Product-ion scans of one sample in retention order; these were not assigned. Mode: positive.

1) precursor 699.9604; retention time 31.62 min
Peak	mass/charge	Relative intensity
1	262.1305	48
2	284.1435	46
3	291.2111	26
4	309.2842	100
5	310.2742	59
6	311.3025	25
7	313.3025	65
8	315.2817	30
9	353.2219	30
10	357.3294	51
11	369.3675	28
12	418.2736	27
13	442.3741	28
14	503.3080	42
15	685.5174	41
16	691.9742	32
17	697.5410	75
18	699.9620	55

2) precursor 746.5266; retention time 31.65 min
Peak	mass/charge	Relative intensity
1	109.0949	10
2	133.0822	11
3	265.1752	8
4	309.1882	19
5	339.3241	26
6	341.3289	8
7	353.2236	9
8	355.2877	13
9	369.3751	8
10	376.7907	9
11	383.3487	20
12	399.3062	11
13	729.5359	8
14	738.0288	21
15	738.5250	15
16	739.0229	8
17	744.5235	12
18	746.5370	100

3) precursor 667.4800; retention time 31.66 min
Peak	mass/charge	Relative intensity
1	117.0918	43
2	133.0872	58
3	283.2617	73
4	295.7021	33
5	309.2015	70
6	311.2866	54
7	313.3096	100
8	314.3192	43
9	341.7764	34
10	353.2156	56
11	357.3416	70
12	367.3552	39
13	369.3626	51
14	397.2501	36
15	441.2729	36
16	649.5359	32
17	665.5516	46
18	667.4835	37

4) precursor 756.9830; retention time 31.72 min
Peak	mass/charge	Relative intensity
1	262.1305	34
2	284.1431	27
3	291.2226	24
4	295.2871	15
5	309.1891	20
6	311.3304	18
7	328.1774	26
8	339.3251	25
9	341.3318	50
10	365.2446	21
11	369.3818	23
12	383.3399	15
13	387.7818	16
14	553.3891	16
15	643.4299	18
16	748.4918	24
17	748.9827	31
18	756.9870	100

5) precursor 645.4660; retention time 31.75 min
Peak	mass/charge	Relative intensity
1	101.0546	17
2	133.0833	35
3	265.1616	28
4	295.6838	26
5	309.1875	62
6	313.3044	100
7	314.3102	29
8	327.2003	30
9	341.7904	33
10	353.2183	37
11	357.3376	61
12	358.3368	30
13	363.7944	17
14	371.2398	17
15	397.2444	32
16	459.2896	22
17	524.8290	23
18	636.9461	19

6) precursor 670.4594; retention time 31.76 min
Peak	mass/charge	Relative intensity
1	117.0860	52
2	133.0822	99
3	274.1791	31
4	283.2549	37
5	295.6891	32
6	309.1937	40
7	311.2846	32
8	313.3124	100
9	314.3180	42
10	341.7789	39
11	353.2177	33
12	357.3384	79
13	358.3367	35
14	397.2429	30
15	547.3344	31
16	659.4633	86
17	667.9841	60
18	668.6111	53

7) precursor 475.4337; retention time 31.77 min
Peak	mass/charge	Relative intensity
1	91.0538	7
2	95.0801	8
3	109.0905	5
4	266.1856	4
5	305.2189	4
6	309.2763	100
7	310.2809	27
8	311.2369	5
9	358.3641	4
10	364.3215	5
11	373.1877	6
12	375.2555	5
13	420.3517	7
14	434.3795	4
15	441.3532	5
16	458.2755	5
17	459.2928	6
18	473.3756	11

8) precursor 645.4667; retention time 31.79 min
Peak	mass/charge	Relative intensity
1	117.0870	18
2	133.0847	44
3	265.1651	43
4	309.1898	33
5	313.3091	100
6	314.3143	27
7	319.7622	21
8	341.7759	29
9	353.2158	42
10	357.3348	65
11	363.7889	26
12	397.2442	40
13	441.2704	26
14	516.3172	21
15	524.8220	38
16	636.9510	38
17	637.4428	41
18	645.4711	37

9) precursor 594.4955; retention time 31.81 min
Peak	mass/charge	Relative intensity
1	145.1210	100
2	146.1177	8
3	289.2383	13
4	371.2392	4
5	433.3571	6
6	505.4021	4
7	575.4547	4
8	577.4759	16
9	578.4612	6
10	592.5348	5

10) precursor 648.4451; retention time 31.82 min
Peak	mass/charge	Relative intensity
1	117.0878	27
2	133.0846	100
3	265.1665	29
4	274.1799	19
5	283.1738	18
6	309.1903	37
7	313.3092	88
8	314.3118	29
9	341.7682	22
10	342.2729	28
11	353.2162	26
12	357.3342	65
13	358.3429	24
14	397.2406	25
15	637.4597	35
16	645.4633	31
17	645.9589	39
18	648.4468	24

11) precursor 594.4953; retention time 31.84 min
Peak	mass/charge	Relative intensity
1	145.1210	100
2	146.1285	7
3	289.2394	26
4	290.2371	7
5	327.2036	4
6	361.2906	11
7	577.4743	13
8	578.4594	5

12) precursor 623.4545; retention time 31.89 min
Peak	mass/charge	Relative intensity
1	133.0851	37
2	265.1656	45
3	287.1785	19
4	295.6888	18
5	309.1904	52
6	313.3086	100
7	314.3147	19
8	327.1983	18
9	341.7774	29
10	353.2185	33
11	357.3340	71
12	358.3429	21
13	397.2412	40
14	441.2674	30
15	494.3085	18
16	502.8063	21
17	614.9411	21
18	615.4402	18

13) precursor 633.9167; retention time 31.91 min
Peak	mass/charge	Relative intensity
1	117.0859	40
2	262.1346	33
3	291.2186	54
4	308.2918	33
5	310.3093	29
6	311.3370	81
7	313.3091	39
8	349.2658	39
9	353.2221	31
10	357.3302	64
11	369.3741	91
12	407.3000	71
13	424.3383	27
14	465.3438	28
15	469.3549	26
16	495.4352	56
17	523.3756	32
18	619.5414	100

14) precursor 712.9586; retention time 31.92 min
Peak	mass/charge	Relative intensity
1	262.1258	21
2	282.2742	29
3	283.2881	46
4	284.1405	38
5	329.1638	18
6	339.3132	18
7	341.3304	37
8	349.2755	21
9	353.2189	22
10	365.1592	19
11	369.3575	21
12	383.3537	22
13	409.1741	20
14	503.3028	24
15	694.6573	100
16	695.6506	24
17	704.4285	24
18	712.9572	63

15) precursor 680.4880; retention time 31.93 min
Peak	mass/charge	Relative intensity
1	97.0964	29
2	109.0999	26
3	133.0837	76
4	265.1653	40
5	295.6932	31
6	309.1910	45
7	339.3221	65
8	353.2154	42
9	354.7774	29
10	376.8013	33
11	383.3522	82
12	397.2453	29
13	546.8400	46
14	547.3391	28
15	671.9794	81
16	672.4709	70
17	672.9708	45
18	680.4942	100

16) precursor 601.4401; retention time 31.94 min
Peak	mass/charge	Relative intensity
1	117.0873	29
2	131.0674	15
3	133.0834	100
4	265.1703	31
5	283.1712	22
6	309.1920	46
7	311.2423	25
8	313.3080	100
9	314.3128	26
10	327.2035	22
11	341.7748	16
12	353.2151	39
13	357.3377	57
14	358.3369	14
15	397.2436	28
16	472.2873	23
17	472.7785	17
18	599.4871	17

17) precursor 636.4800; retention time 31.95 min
Peak	mass/charge	Relative intensity
1	117.0879	35
2	283.2697	47
3	291.2141	42
4	297.2753	42
5	309.2210	17
6	310.3057	22
7	311.3013	100
8	313.3069	19
9	347.2847	15
10	349.2568	50
11	369.3709	72
12	370.3700	15
13	407.2978	49
14	465.3499	16
15	495.4464	19
16	619.5374	29
17	634.4650	20
18	634.6229	45

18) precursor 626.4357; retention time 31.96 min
Peak	mass/charge	Relative intensity
1	117.0856	15
2	133.0878	29
3	285.0108	27
4	297.0820	17
5	299.0559	38
6	309.1942	26
7	313.3124	45
8	314.3158	25
9	353.2130	35
10	355.0700	100
11	356.0659	29
12	357.3339	25
13	371.1036	91
14	372.0990	23
15	373.0928	14
16	397.2510	14
17	429.0887	24
18	445.1133	22

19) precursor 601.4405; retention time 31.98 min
Peak	mass/charge	Relative intensity
1	117.0845	14
2	133.0836	52
3	265.1636	38
4	309.1959	48
5	313.3086	100
6	314.3086	19
7	327.2087	19
8	341.7726	13
9	353.2149	44
10	357.3350	67
11	358.3435	19
12	397.2404	32
13	441.2718	17
14	463.3944	13
15	480.8069	16
16	485.3011	16
17	547.3259	16
18	591.3566	19

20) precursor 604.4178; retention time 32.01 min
Peak	mass/charge	Relative intensity
1	117.0864	31
2	133.0846	82
3	265.1617	32
4	283.1693	29
5	287.1655	16
6	309.1905	65
7	313.3101	100
8	314.3154	26
9	327.2080	28
10	353.2183	74
11	357.3329	83
12	358.3427	41
13	377.2184	18
14	397.2418	46
15	419.3813	22
16	441.2826	26
17	463.4145	18
18	602.5375	19

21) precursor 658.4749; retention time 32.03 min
Peak	mass/charge	Relative intensity
1	97.0966	29
2	109.0984	27
3	111.1156	40
4	117.0877	49
5	133.0862	100
6	265.1647	31
7	295.6928	27
8	309.1910	38
9	339.3255	85
10	353.2214	50
11	383.3524	59
12	397.2393	26
13	516.3159	26
14	524.8295	37
15	525.3252	33
16	649.9600	46
17	650.4600	56
18	658.4800	55

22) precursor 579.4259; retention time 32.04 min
Peak	mass/charge	Relative intensity
1	117.0863	35
2	133.0847	100
3	265.1617	41
4	269.2805	18
5	283.1727	24
6	309.1874	62
7	313.3091	94
8	327.1984	20
9	353.2160	48
10	357.3354	72
11	358.3395	19
12	367.3547	20
13	397.2399	63
14	419.3755	19
15	441.2734	23
16	485.2983	18
17	503.3115	20
18	547.3316	24

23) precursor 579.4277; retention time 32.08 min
Peak	mass/charge	Relative intensity
1	111.1116	13
2	117.0848	23
3	133.0877	76
4	265.1617	37
5	283.1717	22
6	309.1880	63
7	313.3065	100
8	314.3178	19
9	327.2019	18
10	353.2144	43
11	357.3327	57
12	358.3412	16
13	375.3495	14
14	397.2411	40
15	441.2696	22
16	485.3005	13
17	503.3015	17
18	547.3401	13

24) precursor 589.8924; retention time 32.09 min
Peak	mass/charge	Relative intensity
1	283.1713	25
2	283.2675	20
3	291.1994	20
4	313.3113	25
5	314.3047	24
6	337.2641	22
7	353.2300	25
8	357.3434	19
9	368.2758	15
10	393.1868	15
11	397.2328	27
12	425.3058	15
13	469.2228	21
14	543.2591	21
15	545.3972	16
16	573.3722	25
17	585.2811	47
18	587.5093	100

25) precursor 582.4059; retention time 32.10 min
Peak	mass/charge	Relative intensity
1	117.0932	17
2	133.0835	100
3	265.1593	34
4	283.1719	30
5	309.1877	60
6	313.3095	68
7	314.3082	34
8	327.1979	33
9	333.1816	17
10	353.2217	51
11	357.3316	50
12	358.3443	19
13	371.2276	17
14	397.2446	17
15	441.2734	19
16	459.2766	20
17	547.3242	25
18	580.5511	21

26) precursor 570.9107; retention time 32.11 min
Peak	mass/charge	Relative intensity
1	271.2602	21
2	281.2359	16
3	283.2574	38
4	285.2335	16
5	327.2021	26
6	329.1569	15
7	330.1740	15
8	341.3171	13
9	359.3214	24
10	371.2306	100
11	372.2400	32
12	425.3256	15
13	525.4985	16
14	551.4134	24
15	552.4581	12
16	553.4306	51
17	554.4337	23
18	568.5159	49

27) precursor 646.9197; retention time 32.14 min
Peak	mass/charge	Relative intensity
1	111.1141	37
2	133.0835	41
3	277.0942	31
4	284.1339	32
5	295.1543	37
6	303.1311	33
7	307.2636	61
8	327.2017	42
9	353.2185	46
10	383.3534	40
11	397.2378	33
12	409.1897	43
13	441.2679	29
14	459.2892	37
15	460.2862	36
16	485.3135	36
17	559.4540	41
18	644.5057	100

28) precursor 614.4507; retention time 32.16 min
Peak	mass/charge	Relative intensity
1	109.0932	45
2	111.1088	56
3	117.0864	39
4	133.0855	70
5	265.1617	56
6	285.2794	27
7	295.2967	31
8	309.1952	100
9	339.3297	86
10	353.2170	50
11	371.2310	50
12	383.3533	55
13	384.3584	37
14	397.2494	44
15	415.2563	77
16	441.2743	35
17	595.4842	43
18	612.5044	39

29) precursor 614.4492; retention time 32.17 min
Peak	mass/charge	Relative intensity
1	95.0785	27
2	97.0947	44
3	111.1192	25
4	117.0883	26
5	133.0856	100
6	309.1936	67
7	327.2058	31
8	339.3252	63
9	340.3302	31
10	353.2178	66
11	371.2311	26
12	383.3565	51
13	397.2435	38
14	415.2540	47
15	441.2663	27
16	472.2794	26
17	480.7976	27
18	591.3621	24

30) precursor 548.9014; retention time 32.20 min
Peak	mass/charge	Relative intensity
1	119.0865	5
2	275.1260	4
3	276.1473	4
4	298.3459	13
5	393.3404	4
6	528.3715	8
7	529.3840	14
8	533.2106	4
9	535.4115	5
10	546.3888	100
11	547.3997	80

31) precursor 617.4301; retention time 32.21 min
Peak	mass/charge	Relative intensity
1	95.0802	36
2	97.0923	46
3	109.0995	46
4	111.1221	25
5	133.0854	100
6	265.1624	34
7	283.1777	27
8	309.1913	45
9	339.3316	81
10	353.2216	59
11	373.1941	28
12	383.3529	51
13	397.2419	56
14	415.2535	34
15	441.2638	32
16	591.3536	32
17	614.4560	30
18	615.5038	28

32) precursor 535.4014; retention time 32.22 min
Peak	mass/charge	Relative intensity
1	117.0889	37
2	133.0855	96
3	284.3329	34
4	298.3489	34
5	309.1943	84
6	313.3049	99
7	314.3120	30
8	327.2004	29
9	353.2292	60
10	357.3473	57
11	397.2490	35
12	419.3681	32
13	441.2656	42
14	459.2803	67
15	485.3114	31
16	503.2973	100
17	532.4968	32
18	533.4828	46

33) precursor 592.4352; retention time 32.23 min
Peak	mass/charge	Relative intensity
1	109.0957	28
2	111.1100	37
3	133.0837	51
4	265.1783	30
5	277.3012	29
6	283.1749	31
7	295.3007	63
8	309.1952	100
9	327.2159	28
10	339.3292	61
11	340.3477	30
12	353.2236	67
13	371.2306	34
14	383.3539	61
15	397.2435	33
16	547.3280	47
17	564.3562	31
18	590.5546	44

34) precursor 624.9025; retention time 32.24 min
Peak	mass/charge	Relative intensity
1	91.0544	26
2	262.1471	26
3	267.1790	20
4	283.2589	100
5	309.1780	20
6	353.2151	20
7	355.0524	25
8	365.1482	23
9	371.1123	24
10	383.3353	22
11	415.2506	40
12	429.2333	19
13	466.2383	22
14	520.9504	19
15	608.5429	32
16	622.3759	34
17	622.5864	40
18	623.3693	25

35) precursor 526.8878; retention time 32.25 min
Peak	mass/charge	Relative intensity
1	283.1674	11
2	285.1931	19
3	315.2932	60
4	316.2834	31
5	327.2002	100
6	328.2100	12
7	355.2860	15
8	369.2780	18
9	425.3164	14
10	508.4196	16
11	509.4035	13
12	510.4229	13
13	523.6299	10
14	524.4205	40
15	524.5929	63
16	524.9280	11
17	525.0970	11
18	525.2975	25

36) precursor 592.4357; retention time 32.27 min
Peak	mass/charge	Relative intensity
1	95.0796	34
2	109.1003	22
3	111.1121	59
4	133.0840	100
5	265.1645	34
6	277.2940	26
7	283.1810	25
8	295.2899	23
9	309.1917	77
10	327.2053	32
11	339.3235	68
12	353.2147	63
13	371.2205	24
14	383.3489	61
15	397.2420	49
16	415.2646	22
17	450.2826	24
18	547.3221	35

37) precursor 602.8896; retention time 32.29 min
Peak	mass/charge	Relative intensity
1	262.1313	38
2	307.2534	35
3	309.1945	51
4	309.2759	76
5	310.2749	43
6	329.2639	30
7	341.3479	24
8	353.2130	32
9	354.2125	25
10	359.2177	32
11	371.2152	27
12	395.2605	26
13	415.2580	45
14	416.2648	31
15	583.4426	100
16	584.4682	40
17	585.2751	37
18	600.5238	87

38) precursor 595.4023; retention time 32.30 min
Peak	mass/charge	Relative intensity
1	97.0954	72
2	111.1163	33
3	133.0843	100
4	265.1640	36
5	283.1804	41
6	309.1907	89
7	327.1955	35
8	339.3289	94
9	353.2159	64
10	371.2269	45
11	383.3494	88
12	384.3614	28
13	393.2088	38
14	397.2424	32
15	398.2421	31
16	459.2812	28
17	591.3528	33
18	593.5262	34

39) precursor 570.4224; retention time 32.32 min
Peak	mass/charge	Relative intensity
1	95.0805	50
2	97.0974	39
3	111.1209	27
4	133.0826	85
5	283.1892	25
6	309.1877	52
7	327.1960	43
8	339.3193	100
9	353.2170	47
10	371.2281	96
11	383.3373	43
12	397.2421	65
13	415.2487	24
14	428.2613	31
15	441.2704	25
16	459.2791	34
17	547.3366	44
18	568.5381	26

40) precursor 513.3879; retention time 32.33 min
Peak	mass/charge	Relative intensity
1	91.0502	23
2	97.0942	22
3	133.0873	100
4	265.1670	26
5	309.1911	53
6	313.3024	65
7	314.3188	21
8	327.2065	47
9	357.3386	56
10	397.2360	47
11	415.2617	29
12	441.2687	21
13	459.2765	30
14	495.3965	19
15	503.3041	73
16	504.3101	21
17	510.4986	28
18	511.4707	23

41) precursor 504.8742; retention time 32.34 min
Peak	mass/charge	Relative intensity
1	275.2147	10
2	279.1430	12
3	299.2388	16
4	311.2375	12
5	333.1624	13
6	344.2316	11
7	353.2969	15
8	359.2224	13
9	369.3536	13
10	384.6889	12
11	391.2491	12
12	392.3624	10
13	399.4065	13
14	401.2505	12
15	456.4487	10
16	471.3749	17
17	489.4145	10
18	502.4229	100

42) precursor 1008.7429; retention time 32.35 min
Peak	mass/charge	Relative intensity
1	117.0821	11
2	133.0903	5
3	134.0775	3
4	283.3027	5
5	297.2982	3
6	309.1868	3
7	325.2855	3
8	341.3301	5
9	349.2739	4
10	369.3810	4
11	443.3821	3
12	516.4841	4
13	570.3906	3
14	582.3063	3
15	889.6757	3
16	991.7569	3
17	992.6912	3
18	1008.7323	100

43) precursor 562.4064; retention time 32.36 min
Peak	mass/charge	Relative intensity
1	291.2385	9
2	307.2509	11
3	309.2742	74
4	310.2805	15
5	313.2602	7
6	338.1874	7
7	397.3305	13
8	399.3041	9
9	465.3552	7
10	516.3720	13
11	517.3855	9
12	518.4042	10
13	544.3734	100
14	544.5950	7
15	545.3853	23
16	547.4379	20
17	559.4935	19
18	560.5071	40

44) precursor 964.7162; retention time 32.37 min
Peak	mass/charge	Relative intensity
1	253.2724	10
2	301.2790	12
3	308.1847	11
4	311.3369	27
5	351.2363	15
6	353.2419	13
7	364.7765	11
8	367.8260	28
9	369.3640	80
10	370.3867	18
11	427.4201	33
12	428.4119	13
13	446.4148	11
14	543.4702	23
15	545.3434	10
16	927.7618	11
17	948.7153	22
18	964.7219	100

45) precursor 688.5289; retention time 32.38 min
Peak	mass/charge	Relative intensity
1	283.2621	6
2	311.3009	11
3	341.3376	10
4	397.2121	10
5	399.3843	5
6	431.0847	5
7	447.2588	9
8	483.3704	7
9	504.3003	5
10	559.3934	15
11	560.3799	6
12	653.4486	7
13	654.4642	6
14	671.5210	33
15	672.5138	24
16	686.1917	6
17	686.5919	5
18	688.5283	100

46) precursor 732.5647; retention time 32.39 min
Peak	mass/charge	Relative intensity
1	117.0897	6
2	283.3048	4
3	309.2003	5
4	311.2564	12
5	312.3183	6
6	341.3315	7
7	342.3356	5
8	349.2611	7
9	369.3753	8
10	400.3940	5
11	603.4147	6
12	604.4107	5
13	715.5511	19
14	716.5413	15
15	717.5604	5
16	719.5314	5
17	730.5513	8
18	732.5619	100

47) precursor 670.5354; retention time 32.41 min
Peak	mass/charge	Relative intensity
1	101.0556	34
2	103.0516	28
3	282.2822	26
4	283.2746	49
5	287.2556	66
6	311.2945	48
7	341.3292	27
8	345.2957	44
9	355.2745	26
10	357.3148	26
11	363.2940	26
12	403.3446	44
13	429.2254	27
14	459.2815	79
15	652.6170	92
16	653.5382	100
17	654.4855	36
18	668.6035	56

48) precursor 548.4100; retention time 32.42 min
Peak	mass/charge	Relative intensity
1	97.0923	31
2	109.0992	39
3	283.1649	37
4	291.2284	23
5	295.3218	27
6	298.3384	30
7	309.1983	46
8	309.2644	47
9	339.3341	33
10	353.2148	37
11	371.2327	25
12	383.3505	46
13	397.2537	51
14	415.2573	38
15	459.2915	28
16	503.3227	24
17	529.3692	36
18	546.3951	100

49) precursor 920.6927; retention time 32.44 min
Peak	mass/charge	Relative intensity
1	111.1110	100
2	174.7901	86
3	291.2243	61
4	309.1847	40
5	329.7484	84
6	334.2176	53
7	357.3461	56
8	358.3384	61
9	371.0919	68
10	382.2563	65
11	445.3988	44
12	562.0478	46
13	590.9348	40
14	597.4260	61
15	680.3741	58
16	711.3906	58
17	890.2277	54
18	906.6693	67

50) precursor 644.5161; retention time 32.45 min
Peak	mass/charge	Relative intensity
1	133.0790	5
2	277.2141	6
3	311.3054	6
4	351.2941	25
5	369.3083	22
6	389.3384	17
7	403.2318	26
8	404.2269	7
9	433.3690	7
10	459.2899	8
11	471.3367	5
12	515.3563	61
13	516.3660	16
14	517.3451	6
15	627.4811	100
16	628.4763	43
17	629.4797	14
18	642.5190	9

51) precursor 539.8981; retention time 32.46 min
Peak	mass/charge	Relative intensity
1	103.0341	7
2	109.0939	8
3	123.1171	7
4	283.2704	8
5	297.1630	23
6	298.3458	9
7	299.3315	7
8	309.1743	7
9	327.2142	41
10	364.3538	7
11	408.2411	6
12	427.2962	6
13	467.4759	6
14	468.3463	8
15	521.4169	20
16	522.4244	11
17	536.5985	14
18	537.6073	100

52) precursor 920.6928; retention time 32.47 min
Peak	mass/charge	Relative intensity
1	117.0861	73
2	137.1410	58
3	192.8461	87
4	313.3278	87
5	315.2989	62
6	359.3388	69
7	371.1161	60
8	399.2692	80
9	478.3520	56
10	486.2912	64
11	599.4442	58
12	681.4001	100
13	709.6718	62
14	870.4170	64
15	877.5345	60
16	905.6986	60
17	917.0236	56
18	917.8854	87

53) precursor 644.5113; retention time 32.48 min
Peak	mass/charge	Relative intensity
1	121.0598	7
2	299.1829	7
3	311.2968	23
4	312.3056	6
5	321.2297	11
6	351.2965	66
7	352.2982	7
8	369.3204	16
9	389.3304	6
10	403.2372	18
11	471.3180	7
12	515.3547	100
13	516.3561	25
14	517.3788	13
15	627.4877	95
16	628.4799	34
17	629.4634	12
18	642.5009	7

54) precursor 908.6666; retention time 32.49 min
Peak	mass/charge	Relative intensity
1	104.0812	79
2	121.0729	83
3	163.0875	87
4	275.2304	58
5	289.2527	100
6	291.1685	57
7	370.3979	68
8	387.2720	40
9	444.1866	66
10	481.2304	42
11	484.3701	64
12	487.3109	55
13	509.1081	72
14	563.3619	83
15	631.4152	51
16	771.5845	43
17	808.7410	58
18	893.5582	38

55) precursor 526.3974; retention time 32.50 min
Peak	mass/charge	Relative intensity
1	285.2710	25
2	299.3441	13
3	315.2623	13
4	327.1980	100
5	328.2029	16
6	339.3179	20
7	371.2319	27
8	383.3374	24
9	397.2400	15
10	459.2903	13
11	485.2912	16
12	503.3112	19
13	507.4103	15
14	509.3969	30
15	523.5916	95
16	524.2719	12
17	524.5361	37
18	524.7589	13

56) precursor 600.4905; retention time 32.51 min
Peak	mass/charge	Relative intensity
1	277.2099	9
2	309.2690	6
3	359.2106	18
4	389.3146	4
5	415.2536	4
6	471.3293	100
7	472.3329	27
8	473.3445	6
9	583.4656	43
10	584.4576	12
11	598.5073	5
12	600.4841	24

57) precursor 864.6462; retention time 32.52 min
Peak	mass/charge	Relative intensity
1	117.0931	16
2	133.0628	17
3	259.1811	16
4	266.1851	18
5	275.2387	48
6	277.2302	20
7	289.2465	17
8	332.1689	22
9	389.3344	18
10	390.3377	56
11	444.3818	16
12	529.3969	16
13	727.9169	16
14	736.4811	100
15	848.6180	95
16	849.5819	18
17	862.5782	20
18	864.6453	95

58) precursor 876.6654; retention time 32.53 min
Peak	mass/charge	Relative intensity
1	115.0995	37
2	133.0774	39
3	269.3025	32
4	291.2491	32
5	311.3376	43
6	329.2599	41
7	335.7353	35
8	355.1964	35
9	358.3416	58
10	364.1415	33
11	369.3905	80
12	370.3641	47
13	427.4138	45
14	493.3705	40
15	859.6672	44
16	860.6501	91
17	861.6569	100
18	876.6593	70

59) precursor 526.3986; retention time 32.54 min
Peak	mass/charge	Relative intensity
1	95.0781	19
2	173.0712	14
3	283.1859	12
4	285.2835	25
5	286.2832	11
6	313.2391	15
7	315.2967	15
8	327.1992	100
9	328.2083	15
10	353.2103	29
11	394.2251	12
12	446.3398	11
13	503.3093	14
14	507.4302	24
15	509.4080	65
16	523.5896	35
17	524.5029	51
18	524.7501	12

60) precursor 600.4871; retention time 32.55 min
Peak	mass/charge	Relative intensity
1	101.0516	4
2	121.0563	6
3	309.2734	16
4	310.2586	6
5	355.2231	5
6	359.2117	10
7	389.3438	5
8	390.3537	4
9	415.2578	8
10	416.2543	9
11	471.3260	100
12	472.3326	36
13	501.4070	5
14	583.4607	40
15	584.4572	21
16	598.5230	8
17	600.4857	38

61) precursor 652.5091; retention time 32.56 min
Peak	mass/charge	Relative intensity
1	279.1353	7
2	307.2561	6
3	309.2808	100
4	310.2840	10
5	311.2955	6
6	318.2303	8
7	341.3168	6
8	352.2856	8
9	383.3644	9
10	385.2363	6
11	430.3515	5
12	461.3887	6
13	617.4615	7
14	618.4503	5
15	635.4869	32
16	636.4761	18
17	650.4893	31
18	652.5020	28

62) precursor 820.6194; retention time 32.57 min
Peak	mass/charge	Relative intensity
1	117.0853	2
2	119.0564	2
3	122.0701	2
4	133.0800	2
5	275.2413	2
6	276.2401	3
7	277.2110	6
8	289.2684	2
9	290.2563	2
10	389.3483	5
11	390.3453	3
12	691.4754	6
13	692.4631	7
14	803.5947	11
15	804.5858	13
16	804.8120	2
17	805.5704	6
18	820.6132	100

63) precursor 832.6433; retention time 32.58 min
Peak	mass/charge	Relative intensity
1	117.0909	3
2	300.2271	3
3	313.7583	2
4	327.2308	2
5	343.7662	2
6	357.3362	5
7	367.2807	5
8	397.2514	3
9	441.2761	3
10	548.4112	3
11	631.5123	3
12	805.6349	2
13	815.5990	16
14	815.8709	4
15	816.6246	32
16	817.6313	13
17	818.5912	4
18	832.6389	100

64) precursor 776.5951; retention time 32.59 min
Peak	mass/charge	Relative intensity
1	117.0887	2
2	121.0627	4
3	133.0894	2
4	275.2302	2
5	325.2675	1
6	353.1934	2
7	369.2585	1
8	389.3534	2
9	390.3322	2
10	452.5342	1
11	535.3160	3
12	604.3914	1
13	647.4359	11
14	648.4270	5
15	759.5692	15
16	760.5793	9
17	761.5676	3
18	776.5895	100

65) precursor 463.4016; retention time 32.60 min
Peak	mass/charge	Relative intensity
1	105.0833	23
2	123.1161	25
3	133.0759	17
4	160.1230	16
5	293.2282	18
6	302.1562	15
7	307.2187	17
8	312.2505	18
9	323.2591	16
10	350.2170	18
11	356.3164	17
12	366.3090	18
13	383.2325	15
14	395.3158	24
15	396.2574	20
16	446.4270	15
17	461.3798	62
18	463.3974	100

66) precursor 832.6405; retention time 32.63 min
Peak	mass/charge	Relative intensity
1	131.0692	2
2	133.0908	3
3	309.1837	2
4	313.3162	4
5	314.3184	2
6	353.2203	2
7	357.3297	6
8	358.3328	5
9	397.2512	2
10	441.2791	2
11	592.3737	3
12	815.6123	10
13	816.6140	21
14	816.9279	2
15	817.6263	8
16	817.9788	2
17	818.6139	2
18	832.6334	100

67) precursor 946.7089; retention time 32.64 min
Peak	mass/charge	Relative intensity
1	98.1001	44
2	110.0257	25
3	117.0857	100
4	125.1285	48
5	287.1304	34
6	366.3170	24
7	367.2399	36
8	369.3477	47
9	485.2899	40
10	621.8024	19
11	679.4265	24
12	683.5974	67
13	807.2842	23
14	809.0713	20
15	930.7524	22
16	931.6552	23
17	940.2877	29
18	944.5213	19

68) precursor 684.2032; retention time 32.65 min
Peak	mass/charge	Relative intensity
1	281.0526	5
2	283.0249	6
3	299.0577	14
4	300.0688	7
5	343.0051	9
6	355.0727	33
7	356.0749	12
8	359.0327	26
9	360.0209	16
10	369.3709	6
11	418.9956	6
12	429.0905	100
13	430.0902	44
14	431.0895	19
15	559.3871	10
16	671.5018	9
17	682.5924	8
18	684.1999	45

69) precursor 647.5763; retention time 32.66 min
Peak	mass/charge	Relative intensity
1	97.0675	5
2	115.0803	27
3	309.2966	5
4	333.2832	5
5	351.2998	100
6	352.3027	19
7	369.3170	35
8	370.3157	20
9	371.3134	5
10	459.2756	5
11	516.3913	5
12	627.4893	8
13	628.5111	5
14	644.5028	8
15	645.4981	6
16	647.5771	33

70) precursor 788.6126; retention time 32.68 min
Peak	mass/charge	Relative intensity
1	117.0874	1
2	133.0803	2
3	265.1623	1
4	309.1844	1
5	313.3061	3
6	353.2146	1
7	357.3310	2
8	358.3462	1
9	397.2486	2
10	441.2818	1
11	485.3094	1
12	547.3297	2
13	771.5879	19
14	772.5866	14
15	773.5892	3
16	788.6071	100

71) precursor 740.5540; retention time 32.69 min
Peak	mass/charge	Relative intensity
1	309.2676	4
2	727.5641	5
3	737.5231	50
4	738.5215	100
5	740.5502	78

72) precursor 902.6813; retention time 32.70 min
Peak	mass/charge	Relative intensity
1	97.0963	36
2	193.0655	87
3	288.3383	16
4	311.2155	33
5	311.3409	53
6	333.7799	100
7	442.3419	75
8	543.5556	51
9	886.6658	64
10	887.7937	45
11	888.0231	44
12	898.5156	11
13	900.0034	22

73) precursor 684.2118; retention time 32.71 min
Peak	mass/charge	Relative intensity
1	355.0601	26
2	356.0724	19
3	359.0289	22
4	382.0517	8
5	389.3395	10
6	403.3456	7
7	419.9737	6
8	429.0916	100
9	429.2359	14
10	430.0862	52
11	431.0837	29
12	432.0904	7
13	447.2669	15
14	559.3810	84
15	561.5756	6
16	635.4306	9
17	671.5136	44
18	684.2036	46

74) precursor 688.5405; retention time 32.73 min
Peak	mass/charge	Relative intensity
1	121.0613	3
2	447.2535	8
3	559.3829	48
4	560.3863	16
5	561.3915	2
6	671.5053	27
7	672.5137	14
8	673.5152	3
9	688.5346	100

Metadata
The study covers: Salinispora, Pseudomonas stutzeri, Pseudomonas plecoglossicida, Bacillus velezensis
Acquired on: micrOTOF-Q II
Preparation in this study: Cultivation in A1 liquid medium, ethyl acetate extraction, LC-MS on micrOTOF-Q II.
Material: culture extract
Medium: A1 liquid medium
Extract: ethyl acetate
Title: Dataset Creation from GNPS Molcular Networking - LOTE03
